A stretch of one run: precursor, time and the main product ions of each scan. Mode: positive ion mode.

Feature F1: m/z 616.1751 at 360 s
major (40-100%): m/z 616.176,557.163
moderate (10-40%): m/z 558.165
minor (0-10%): m/z 614.179,559.169,556.169,555.167,543.143,498.149

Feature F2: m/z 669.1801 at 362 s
major (40-100%): m/z 617.179,616.176
moderate (10-40%): m/z 622.029,614.181
minor (0-10%): m/z 619.140,618.178,616.071,560.256,557.160,554.237,437.192,228.137,184.077,138.088,130.062,120.081,86.096,84.080

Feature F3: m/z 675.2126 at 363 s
major (40-100%): m/z 617.180,616.179
moderate (10-40%): m/z 618.182
minor (0-10%): m/z 656.183,634.203,619.177,615.179,614.175,598.159,558.160,557.160,184.074,86.098

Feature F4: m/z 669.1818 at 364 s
major (40-100%): m/z 616.178
moderate (10-40%): m/z 617.181,614.186,557.156
minor (0-10%): m/z 622.027,618.192,617.133,615.186,560.262,554.253,341.221,207.121,198.113,184.076,183.149,180.102,104.107,64.905

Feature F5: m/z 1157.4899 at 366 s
major (40-100%): m/z 616.177
moderate (10-40%): m/z 617.188,615.184,184.073,120.080
minor (0-10%): m/z 1157.474,1135.488,618.172,617.088,614.205,614.160,544.259,542.326,500.275,339.116,144.070,121.088,104.105

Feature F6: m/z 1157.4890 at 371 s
major (40-100%): m/z 518.323
moderate (10-40%): m/z 1157.494,616.177,542.330,519.331,104.108
minor (0-10%): m/z 1155.483,907.471,640.340,617.174,544.319,520.340,519.281,500.307,494.329,272.083,204.089,184.076

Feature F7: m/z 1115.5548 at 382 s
major (40-100%): m/z 570.284,568.339,546.280,544.340,184.072
moderate (10-40%): m/z 571.285,569.342,568.268,552.275,547.288,545.343,385.273,361.272,106.050
minor (0-10%): m/z 542.324,520.334,362.276,311.234

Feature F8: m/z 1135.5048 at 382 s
major (40-100%): m/z 1135.510,570.281,568.337,184.073
moderate (10-40%): m/z 617.176,616.167,592.254,569.344,568.278,552.263,521.332,520.331,385.273,204.090,106.049
minor (0-10%): m/z 569.255,311.230,185.075

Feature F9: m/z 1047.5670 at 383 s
major (40-100%): m/z 544.339,502.290,184.073
moderate (10-40%): m/z 545.344,526.292,520.339,503.297,484.280,361.272
minor (0-10%): m/z 568.336,548.272,546.278,521.340,508.284,478.293,385.273,362.281,185.074

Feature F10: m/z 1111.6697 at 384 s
major (40-100%): m/z 568.346,544.340,184.072
moderate (10-40%): m/z 569.347,546.284,545.346,385.274
minor (0-10%): m/z 1111.676,570.280,552.286,528.273,526.317,526.289,502.284,361.276,204.081,185.077,104.109

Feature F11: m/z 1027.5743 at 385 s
major (40-100%): m/z 526.293,502.292
moderate (10-40%): m/z 527.292,508.279,386.276,385.276,361.271,184.071
minor (0-10%): m/z 548.279,524.295,524.268,503.293,485.278,484.280,479.290,478.289,362.277,203.173

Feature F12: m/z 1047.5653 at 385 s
major (40-100%): m/z 520.341,502.292,184.073
moderate (10-40%): m/z 544.345,542.319,526.295,524.267,503.295,484.280,362.275,361.269
minor (0-10%): m/z 548.271,527.294,521.350,502.215,337.270,287.232,104.104

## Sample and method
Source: Mus musculus
Mass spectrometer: maXis
Study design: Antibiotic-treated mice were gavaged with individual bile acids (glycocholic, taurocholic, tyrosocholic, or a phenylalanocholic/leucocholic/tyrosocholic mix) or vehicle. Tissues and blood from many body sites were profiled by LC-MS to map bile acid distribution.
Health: healthy
Extract: methanol-water (7:3)
Method: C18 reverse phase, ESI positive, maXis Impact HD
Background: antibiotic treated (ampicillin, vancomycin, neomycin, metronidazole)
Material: blood
Treatment: gavage of Taurocholic acid
Data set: Antibiotic Mice All Tissue
